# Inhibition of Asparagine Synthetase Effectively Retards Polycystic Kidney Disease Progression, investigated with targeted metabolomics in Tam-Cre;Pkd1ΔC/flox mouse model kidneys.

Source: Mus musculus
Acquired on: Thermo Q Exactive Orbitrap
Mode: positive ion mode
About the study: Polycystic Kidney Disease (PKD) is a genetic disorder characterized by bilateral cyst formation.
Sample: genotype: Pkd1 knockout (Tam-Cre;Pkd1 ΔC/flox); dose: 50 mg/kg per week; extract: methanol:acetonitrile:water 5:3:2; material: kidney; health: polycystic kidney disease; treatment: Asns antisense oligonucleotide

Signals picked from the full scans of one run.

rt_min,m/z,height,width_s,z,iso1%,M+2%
0.66,273.075,5.3e5,1,-,-,-
0.66,191.103,4.8e5,1,-,-,-
0.66,125.000,4.8e5,1,-,-,-
0.66,302.135,4.8e5,1,-,-,-
0.66,539.022,4.6e5,1,-,-,-
0.66,267.041,3.9e5,1,-,-,-
0.66,466.092,3.9e5,1,-,-,-
0.66,591.107,3.6e5,1,-,-,-
0.66,400.029,3.4e5,1,-,-,-
0.66,309.129,3.3e5,1,-,-,-
0.66,244.094,3.3e5,1,-,-,-
0.66,160.097,2.8e5,2,-,-,-
0.66,213.026,2.8e5,1,-,-,-
0.66,341.078,2.5e5,1,-,-,-
0.66,378.047,1.5e5,1,-,-,-
0.66,221.042,1.1e6,1,-,-,-
0.66,501.066,6.7e5,1,-,-,-
0.66,253.032,5.1e5,2,-,-,-
0.66,284.080,4.5e5,2,-,-,-
0.66,133.074,3.2e5,1,-,-,-
0.67,129.055,1.2e6,1,-,-,-
0.67,121.065,5.2e5,3,-,-,-
0.67,288.075,4.9e5,2,-,-,-
0.67,212.043,4.7e5,5,-,-,-
0.67,324.059,4.5e5,1,-,-,-
0.67,129.066,3.5e5,1,-,-,-
0.67,87.081,3.0e5,2,-,-,-
0.67,395.069,1.1e6,1,-,-,-
0.67,789.131,1.1e6,1,-,-,-
0.67,138.055,8.3e5,1,-,-,-
0.67,297.082,1.4e5,2,-,-,-
0.68,121.072,9.6e5,1,-,-,-
0.68,159.051,8.6e5,1,-,-,-
0.68,73.791,7.0e5,1,-,-,-
0.68,349.067,8.4e5,1,-,-,-
0.68,175.108,8.1e5,1,-,-,-
0.68,605.173,6.9e5,1,-,-,-
0.68,292.114,6.2e5,1,-,-,-
0.68,487.199,3.1e5,1,-,-,-
0.68,229.118,3.0e5,1,-,-,-
0.68,136.061,2.0e5,1,-,-,-
0.69,304.175,1.4e6,1,-,-,-
0.69,130.086,1.4e6,1,-,-,-
0.69,165.055,1.2e6,1,-,-,-
0.69,233.113,1.2e6,1,-,-,-
0.69,269.088,1.2e6,1,-,-,-
0.69,325.043,1.1e6,1,-,-,-
0.69,112.112,1.1e6,1,-,-,-
0.69,113.035,1.1e6,1,-,-,-
0.69,346.047,1.1e6,1,-,-,-
0.69,290.135,9.9e5,1,-,-,-
0.69,320.091,9.6e5,1,-,-,-
0.69,195.123,9.6e5,2,-,-,-
0.69,251.070,9.5e5,1,-,-,-
0.69,314.091,9.2e5,1,-,-,-
0.69,77.023,8.5e5,1,-,-,-
0.69,178.134,8.4e5,1,-,-,-
0.69,241.155,8.2e5,1,-,-,-
0.69,233.059,8.1e5,1,-,-,-
0.69,136.062,7.8e5,1,-,-,-
0.69,189.123,7.6e5,1,-,-,-
0.69,738.174,7.5e5,1,1,26,-
0.69,565.194,7.4e5,1,-,-,-
0.69,185.590,6.9e5,1,-,-,-
0.69,202.180,6.8e5,1,-,-,-
0.69,186.106,6.7e5,1,-,-,-
0.69,284.099,6.7e5,1,-,-,-
0.69,153.041,6.7e5,1,-,-,-
0.69,277.104,6.5e5,1,-,-,-
0.69,318.166,6.5e5,1,-,-,-
0.69,275.160,6.4e5,1,-,-,-
0.69,389.239,6.4e5,1,-,-,-
0.69,297.144,6.3e5,1,-,-,-
0.69,133.061,6.3e5,1,-,-,-
0.69,343.161,6.2e5,1,-,-,-
0.69,245.077,6.0e5,1,-,-,-
0.69,88.022,5.9e5,1,-,-,-
0.69,219.134,5.7e5,1,-,-,-
0.69,321.202,5.3e5,1,-,-,-
0.69,119.016,5.2e5,1,-,-,-
0.69,148.097,4.8e5,1,-,-,-
0.69,263.124,4.8e5,1,-,-,-
0.69,338.101,4.5e5,1,-,-,-
0.69,300.199,4.5e5,1,-,-,-
0.69,146.092,4.4e5,1,-,-,-
0.69,189.087,4.3e5,1,-,-,-
0.69,369.591,4.2e5,2,-,-,-
0.69,115.050,4.2e5,1,-,-,-
0.69,233.149,4.2e5,1,-,-,-
0.69,265.085,4.1e5,1,-,-,-
0.69,696.118,4.1e5,1,-,-,-
0.69,76.021,4.0e5,1,-,-,-
0.69,219.097,3.8e5,1,-,-,-
0.69,247.042,3.8e5,2,-,-,-
0.69,190.107,3.8e5,1,-,-,-
0.69,68.129,3.7e5,1,-,-,-
0.69,101.060,3.6e5,1,-,-,-
0.69,277.139,3.5e5,1,-,-,-
0.69,141.066,3.4e5,2,-,-,-
0.69,291.064,3.3e5,1,-,-,-
0.69,286.140,3.1e5,1,-,-,-
0.69,301.151,3.0e5,1,-,-,-
0.69,523.147,3.0e5,1,-,-,-
0.69,169.036,3.0e5,1,-,-,-
0.69,437.134,2.7e5,1,-,-,-
0.69,290.123,2.5e5,1,-,-,-
0.69,474.069,2.5e5,3,-,-,-
0.69,222.079,2.4e5,1,-,-,-
0.69,136.076,2.4e5,1,-,-,-
0.69,180.102,2.3e5,1,-,-,-
0.69,127.039,2.2e5,70,-,-,-
0.69,87.018,2.2e5,1,-,-,-
0.69,347.156,2.2e5,1,-,-,-
0.69,173.092,2.1e5,2,-,-,-
0.69,249.570,2.1e5,1,-,-,-
0.69,187.108,2.1e5,1,-,-,-
0.69,159.076,2.0e5,1,-,-,-
0.69,97.028,1.9e5,1,-,-,-
0.69,263.016,1.8e5,1,-,-,-
0.69,433.106,1.3e6,1,-,-,-
0.69,72.081,1.3e6,1,-,-,-
0.69,246.091,1.3e6,2,-,-,-
0.69,146.027,1.1e6,1,-,-,-
0.69,304.139,8.5e5,1,-,-,-
0.69,99.512,7.0e5,2,-,-,-
0.69,90.526,6.0e5,1,-,-,-
0.69,261.058,5.3e5,1,-,-,-
0.69,205.064,4.4e5,2,-,-,-
0.69,120.081,4.2e5,1,-,-,-
0.69,141.959,4.0e5,2,-,-,-
0.69,321.129,3.9e5,1,-,-,-
0.69,231.170,3.3e5,1,-,-,-
0.69,245.060,3.2e5,2,-,-,-
0.69,176.038,2.4e5,1,-,-,-
0.69,316.212,2.1e5,1,-,-,-
0.69,255.134,2.1e5,2,-,-,-
0.69,128.071,1.9e5,2,-,-,-
0.69,450.058,1.7e5,4,-,-,-
0.69,690.209,1.6e5,2,-,-,-
0.69,606.158,1.4e5,2,-,-,-
0.69,114.055,1.3e5,3,-,-,-
0.70,172.977,1.1e6,1,-,-,-
0.70,260.106,8.9e5,1,-,-,-
0.70,205.097,8.8e5,2,-,-,-
0.70,111.020,6.7e5,1,-,-,-
0.70,89.507,5.7e5,2,-,-,-
0.70,188.071,5.4e5,2,-,-,-
0.70,173.078,5.1e5,1,-,-,-
0.70,233.079,4.3e5,1,-,-,-
0.70,182.985,4.1e5,2,-,-,-
0.70,74.096,3.3e5,14,-,-,-
0.70,113.964,2.7e5,2,-,-,-
0.70,100.510,2.7e5,1,-,-,-
0.70,184.986,2.1e5,1,-,-,-
0.70,83.060,2.0e5,8,-,-,-
0.70,148.004,1.4e6,2,-,-,-
0.70,261.131,9.5e5,2,-,-,-
0.70,76.039,7.8e5,2,-,-,-
0.70,404.236,7.0e5,90,-,-,-
0.70,220.118,6.2e5,2,-,-,-
0.70,239.149,5.5e5,2,-,-,-
0.70,110.020,5.0e5,2,-,-,-
0.70,112.018,3.5e5,1,-,-,-
0.70,177.031,3.5e5,2,-,-,-
0.70,240.181,3.1e5,2,-,-,-
0.70,172.097,2.5e5,2,-,-,-
0.70,281.095,2.0e5,2,-,-,-
0.70,275.110,1.9e5,1,-,-,-
0.70,234.957,1.8e5,2,-,-,-
0.70,243.074,1.7e5,1,-,-,-
0.70,238.045,1.6e5,2,-,-,-
0.70,236.957,1.3e5,1,-,-,-
0.70,359.103,1.2e5,1,-,-,-
0.70,111.519,1.1e5,2,-,-,-
0.71,183.086,1.1e6,3,1,6,-
0.71,361.222,2.1e5,83,-,-,-
0.71,193.930,2.1e5,2,-,-,-
0.71,201.927,2.0e5,1,-,-,-
0.71,220.968,1.6e5,2,-,-,-
0.71,135.048,1.6e5,1,-,-,-
0.71,211.941,1.1e5,2,-,-,-
0.71,104.071,1.1e5,3,-,-,-
0.71,223.999,1.0e5,2,-,-,-
0.71,258.124,8.1e4,1,-,-,-
0.71,235.165,1.2e6,2,-,-,-
0.71,84.045,6.6e5,2,-,-,-
0.71,343.211,4.0e5,84,-,-,-
0.71,124.039,1.0e5,72,-,-,-
0.71,263.053,1.0e5,4,-,-,-
0.71,387.010,7.2e4,2,-,-,-
0.71,496.051,7.2e4,2,-,-,-
0.71,213.026,6.2e4,2,-,-,-
0.71,213.076,5.4e4,6,-,-,-
0.71,122.027,5.2e4,2,-,-,-
0.71,187.096,5.0e4,5,-,-,-
0.71,173.021,9.0e5,1,-,-,-
0.71,140.011,2.0e5,4,-,-,-
0.71,195.003,1.8e5,2,-,-,-
0.71,175.126,1.8e5,2,-,-,-
0.71,143.034,1.7e5,71,-,-,-
0.71,386.026,1.2e5,2,-,-,-
0.71,338.076,8.0e4,3,-,-,-
0.71,185.960,7.6e4,2,-,-,-
0.71,86.060,5.7e4,6,-,-,-
0.72,113.000,5.7e5,4,-,-,-
0.72,372.545,5.1e5,3,2,24,-
0.72,246.170,2.4e5,4,-,-,-
0.72,371.036,1.8e5,4,-,-,-
0.72,744.083,1.3e5,2,-,-,-
0.72,243.026,8.6e4,2,-,-,-
0.72,271.227,8.5e4,76,-,-,-
0.72,164.008,7.7e4,2,-,-,-
0.72,332.069,5.7e4,3,-,-,-
0.72,157.086,4.9e4,14,-,-,-
0.72,348.084,4.8e4,1,-,-,-
0.72,157.026,6.1e4,4,-,-,-
0.73,84.045,5.8e5,2,-,-,-
0.73,130.159,9.7e4,4,-,-,-
0.73,326.046,9.5e4,4,-,-,-
0.73,100.989,8.9e4,4,-,-,-
0.73,155.010,7.6e4,4,-,-,-
0.73,116.995,6.9e4,4,-,-,-
0.73,127.021,5.9e4,2,-,-,-
0.73,75.055,5.1e4,4,-,-,-
0.73,283.175,2.0e5,4,-,-,-
0.73,574.094,9.2e4,2,-,-,-
0.73,560.079,8.4e4,2,-,-,-
0.74,175.090,9.5e4,88,-,-,-
0.75,100.076,5.9e5,10,-,-,-
0.75,333.570,1.7e5,3,-,-,-
0.75,666.133,7.9e4,3,-,-,-
0.75,291.907,9.1e4,4,-,-,-
0.75,386.047,6.5e4,4,-,-,-
0.75,187.126,5.6e4,11,-,-,-
0.75,327.201,5.0e4,3,-,-,-
0.75,177.039,5.0e4,3,-,-,-
0.75,352.055,5.6e4,2,-,-,-
0.76,210.135,1.6e5,3,-,-,-
0.76,187.000,1.2e5,6,-,-,-
0.76,229.907,1.1e5,6,-,-,-
0.77,205.064,2.0e5,2,-,-,-
0.77,142.948,9.1e4,3,-,-,-
0.77,260.106,6.2e4,2,-,-,-
0.77,448.291,3.6e5,3,1,26,-
0.77,284.134,1.3e5,2,-,-,-
0.77,215.016,7.2e4,5,-,-,-
0.77,203.975,7.1e4,3,-,-,-
0.77,170.961,5.7e4,4,-,-,-
0.77,176.952,5.4e4,5,-,-,-
0.77,159.028,5.3e4,3,-,-,-
0.77,143.997,4.7e4,5,-,-,-
0.78,172.956,7.2e5,5,1,5,33
0.78,131.930,1.3e5,5,-,-,-
0.78,167.013,6.8e4,8,-,-,-
0.78,277.032,4.9e4,2,-,-,-
0.78,149.940,9.0e4,5,-,-,-
0.78,175.955,8.4e4,6,-,-,-
0.79,113.071,9.3e4,29,-,-,-
0.79,85.076,5.6e4,6,-,-,-
0.79,90.008,7.7e4,1,-,-,-
0.79,117.102,4.7e4,5,-,-,-
0.80,110.020,1.1e6,6,-,-,-
0.80,99.014,1.7e5,1,-,-,-
0.80,105.520,1.3e5,4,-,-,-
0.80,127.979,1.3e5,4,-,-,-
0.80,110.522,9.9e4,4,-,-,-
0.80,441.188,8.4e4,36,-,-,-
0.80,450.019,7.7e4,4,-,-,-
0.80,134.039,7.4e4,5,-,-,-
0.80,261.491,2.2e5,4,2,22,-
0.80,88.076,1.6e5,6,-,-,-
0.80,145.990,7.0e4,5,-,-,-
0.81,428.037,7.2e5,4,1,11,-
0.81,182.029,2.0e5,4,-,-,-
0.81,136.062,1.5e5,11,-,-,-
0.81,168.983,1.0e5,5,-,-,-
0.81,175.942,9.1e4,4,-,-,-
0.81,526.954,5.1e4,5,-,-,-
0.82,111.020,1.1e6,7,1,3,-
0.82,90.526,9.3e5,6,-,-,-
0.82,345.894,7.0e4,4,-,-,-
0.82,186.009,6.7e4,10,-,-,-
0.82,106.086,5.5e4,7,-,-,-
0.83,158.998,4.8e4,6,-,-,-
0.84,319.955,1.1e5,5,2,25,-
0.84,106.520,7.0e4,6,-,-,-
0.84,185.983,1.7e5,55,-,-,-
0.84,144.982,1.3e5,16,-,-,-
0.85,608.089,2.7e5,11,-,-,-
0.85,112.520,6.7e4,2,-,-,-
0.85,574.095,6.1e4,4,-,-,-
0.85,144.957,8.4e4,36,-,-,-
0.86,211.069,5.3e4,2,-,-,-
0.86,179.048,1.7e5,2,-,-,-
0.86,142.966,1.4e5,12,-,-,-
0.86,224.128,1.0e5,10,-,-,-
0.86,233.059,9.5e4,2,-,-,-
0.86,615.175,8.9e4,1,-,-,-
0.86,77.023,7.3e4,2,-,-,-
0.86,346.047,4.7e4,2,-,-,-
0.87,100.011,7.3e5,24,-,-,-
0.87,148.043,3.4e5,2,-,-,-
0.87,309.089,2.6e5,2,-,-,-
0.87,222.112,1.1e5,11,-,-,-
0.87,251.070,1.0e5,2,-,-,-
0.87,90.008,8.4e4,3,-,-,-
0.87,247.129,8.1e4,2,-,-,-
0.87,143.959,6.6e4,58,-,-,-
0.87,162.967,5.1e4,57,-,-,-
0.87,166.053,2.9e5,2,-,-,-
0.87,193.068,2.3e5,2,2,15,-
0.87,150.058,1.4e5,2,-,-,-
0.87,128.951,1.3e5,15,-,-,-
0.87,609.093,7.0e4,9,-,-,-
0.87,385.129,6.4e4,2,-,-,-
0.87,170.065,5.6e4,2,-,-,-
0.87,470.144,5.6e4,1,-,-,-
0.87,174.034,5.4e4,2,-,-,-
0.87,256.103,5.1e4,2,-,-,-
0.87,334.043,5.0e4,2,-,-,-
0.88,137.046,9.4e5,2,1,6,18
0.88,158.118,8.0e5,2,1,8,-
0.88,666.132,6.0e5,2,1,28,-
0.88,349.118,3.7e5,1,1,11,-
0.88,153.041,3.3e5,1,-,-,-
0.88,113.035,3.2e5,2,-,-,-
0.88,259.129,3.1e5,1,-,-,-
0.88,613.159,2.9e5,2,1,24,-
0.88,230.982,2.2e5,2,-,-,-
0.88,248.149,2.0e5,2,-,-,-
0.88,360.529,1.9e5,2,1,38,-
0.88,250.038,1.9e5,1,-,-,-
0.88,215.016,1.8e5,2,-,-,-
0.88,233.982,1.8e5,1,-,-,-
0.88,140.987,1.7e5,2,-,-,-
0.88,233.113,1.3e5,1,-,-,-
0.88,320.091,1.2e5,1,-,-,-
0.88,371.604,1.1e5,1,-,-,-
0.88,342.575,1.1e5,2,-,-,-
0.88,359.017,1.0e5,4,2,29,-
0.88,143.082,9.7e4,2,-,-,-
0.88,242.983,9.2e4,2,-,-,-
0.88,159.028,9.0e4,2,-,-,-
0.88,261.144,8.9e4,1,-,-,-
0.88,185.590,8.8e4,2,-,-,-
0.88,303.119,8.6e4,2,-,-,-
0.88,287.980,8.3e4,1,-,-,-
0.88,290.135,7.4e4,1,-,-,-
0.88,204.087,7.4e4,14,-,-,-
0.88,306.155,7.2e4,1,-,-,-
0.88,136.076,6.3e4,2,-,-,-
0.88,405.041,6.0e4,1,-,-,-
0.88,304.139,5.9e4,1,-,-,-
0.88,269.101,5.8e4,2,-,-,-
0.88,217.003,5.5e4,5,-,-,-
0.88,202.029,5.1e4,2,-,-,-
0.88,130.050,1.3e6,1,1,5,-
0.88,182.081,1.2e6,1,1,10,-
0.88,261.058,3.9e5,3,1,7,-
0.88,325.056,2.2e5,2,2,23,-
0.88,165.055,2.0e5,1,-,-,-
0.88,245.077,1.9e5,1,-,-,-
0.88,137.988,1.9e5,10,-,-,-
0.88,360.025,1.9e5,2,-,-,-
0.88,269.088,1.7e5,2,-,-,-
0.88,437.134,9.0e4,1,-,-,-
0.88,271.140,7.4e4,1,-,-,-
0.88,208.064,6.3e4,2,-,-,-
0.88,291.105,6.3e4,1,-,-,-
0.88,221.059,5.7e4,3,-,-,-
0.88,285.993,5.3e4,6,-,-,-
0.88,135.081,5.2e4,57,-,-,-
0.88,190.071,5.1e4,2,-,-,-
0.88,95.086,4.8e4,4,-,-,-
0.89,110.020,7.6e5,1,-,-,-
0.89,182.985,7.1e5,29,-,-,-
0.89,322.107,4.7e5,2,1,11,-
0.89,205.064,4.3e5,2,1,6,-
0.89,284.099,8.6e4,2,-,-,-
0.89,630.071,6.6e4,10,-,-,-
0.89,90.526,9.6e5,1,-,-,-
0.89,126.972,2.2e5,14,-,-,-
0.89,338.102,1.5e5,2,-,-,-
0.89,190.988,3.0e5,13,-,-,-
0.89,99.014,2.0e5,6,-,-,-
0.89,405.009,1.7e5,11,1,11,-
0.89,170.982,1.5e5,13,-,-,-
0.89,214.004,1.4e5,15,-,-,-
0.89,291.070,7.2e4,2,-,-,-
0.90,162.993,5.9e4,11,-,-,-
0.90,249.054,2.2e5,11,-,-,-
0.91,213.980,9.4e4,9,-,-,-
0.91,244.998,7.5e4,6,-,-,-
0.92,133.105,1.4e5,10,-,-,-
0.92,110.522,8.0e4,3,-,-,-
0.92,86.097,3.2e5,9,-,-,-
0.93,99.014,2.3e5,2,-,-,-
0.93,100.014,1.1e5,11,-,-,-
0.94,176.038,1.1e5,10,-,-,-
0.94,168.013,6.8e4,15,-,-,-
